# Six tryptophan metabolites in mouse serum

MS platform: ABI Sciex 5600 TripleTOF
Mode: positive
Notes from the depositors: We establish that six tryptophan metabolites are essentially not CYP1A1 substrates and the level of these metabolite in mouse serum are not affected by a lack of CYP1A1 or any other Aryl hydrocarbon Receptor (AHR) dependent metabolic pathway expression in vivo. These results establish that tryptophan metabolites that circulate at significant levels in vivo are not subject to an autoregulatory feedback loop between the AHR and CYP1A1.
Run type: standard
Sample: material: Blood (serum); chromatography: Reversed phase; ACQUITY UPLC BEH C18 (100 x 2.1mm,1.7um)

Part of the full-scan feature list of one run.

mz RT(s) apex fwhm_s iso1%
185.1147 399 2.6e2 17 -
301.0754 399 6.2e1 14 -
374.2235 402 7.6e1 62 -
239.0887 404 6.7e2 10 -
182.1902 404 2.9e2 7 -
432.2659 404 1.5e2 31 -
393.2949 404 1.4e2 14 -
214.1129 404 9.5e1 50 -
356.2792 404 9.0e1 36 -
511.3516 404 8.6e1 33 -
283.1190 404 7.7e1 24 -
214.9140 404 7.4e1 26 -
121.9687 404 6.7e1 36 -
177.0905 404 5.1e1 19 -
185.0783 406 3.0e2 14 -
505.3405 406 2.8e2 14 -
294.8623 406 2.7e2 14 -
184.9239 406 2.2e2 17 -
69.0115 406 2.2e2 36 -
437.2749 406 2.1e2 14 -
309.1309 406 1.7e2 21 -
243.8868 406 1.5e2 12 -
226.9106 406 1.5e2 14 -
230.8903 406 1.4e2 38 -
332.2116 406 1.3e2 21 -
82.0134 406 1.2e2 19 -
135.9264 406 1.2e2 33 -
171.0623 406 1.2e2 45 -
87.9353 406 1.1e2 17 -
314.9085 406 1.1e2 21 -
281.1374 406 1.0e2 12 -
397.1859 406 9.8e1 19 -
204.0972 406 8.8e1 45 -
277.0999 406 6.9e1 19 -
74.9316 406 4.3e1 19 -
56.0493 409 8.5e1 24 -
368.2692 409 8.1e1 36 -
237.1104 409 5.3e1 24 -
358.2003 411 1.8e2 78 -
392.8166 411 1.1e2 24 -
429.2463 411 9.0e1 33 -
302.1639 411 8.5e1 31 -
286.1322 411 7.9e1 29 -
78.9987 411 7.2e1 86 -
155.0024 411 5.6e1 33 -
365.1381 411 5.3e1 17 -
330.1970 414 9.5e1 24 -
251.1261 414 8.9e1 36 -
373.0965 414 6.9e1 26 -
323.1474 414 5.7e1 21 -
372.1024 416 1.7e2 24 -
384.3081 416 1.7e2 40 -
277.1382 416 1.3e2 24 -
418.2477 416 1.2e2 24 -
315.1425 416 7.8e1 45 -
225.9126 416 7.4e1 67 -
184.8853 416 4.9e1 24 -
313.1607 418 4.0e2 14 -
185.9253 418 3.4e2 17 -
299.1467 418 3.4e2 24 -
257.2471 418 3.3e2 10 -
425.3123 418 2.7e2 12 -
351.2370 418 2.2e2 29 -
140.9940 418 1.9e2 14 -
369.1962 418 1.8e2 12 -
517.2999 418 1.6e2 10 -
283.1154 418 1.4e2 57 -
191.1046 418 1.3e2 26 -
120.9683 418 1.3e2 55 -
182.9837 418 1.2e2 17 -
275.1612 418 1.2e2 31 -
191.9363 418 1.2e2 33 -
385.2207 418 9.4e1 38 -
140.9611 418 7.8e1 48 -
235.1679 418 7.4e1 38 -
327.1424 418 6.5e1 12 -
241.1049 421 6.0e2 12 -
207.0989 421 9.8e1 21 -
525.3611 421 7.9e1 40 -
253.9080 421 6.7e1 52 -
355.0706 421 5.6e1 24 -
139.0755 423 4.7e1 19 -
547.3458 425 1.2e2 59 -
333.1504 425 6.5e1 31 -
360.2073 425 5.2e1 19 -
307.1527 425 4.8e1 24 -
437.2391 428 1.6e2 14 -
201.0744 428 9.7e1 31 -
160.9644 428 9.7e1 36 -
445.2438 428 9.2e1 29 -
242.8861 428 8.9e1 17 -
165.0899 428 8.3e1 57 -
234.0961 428 8.2e1 33 -
185.9214 428 7.0e1 14 -
214.9156 428 6.7e1 12 -
54.4968 428 4.8e1 33 -
413.2657 430 3.6e2 126 -
275.8890 430 2.6e2 38 -
148.9317 430 2.5e2 10 -
179.1056 430 2.4e2 17 -
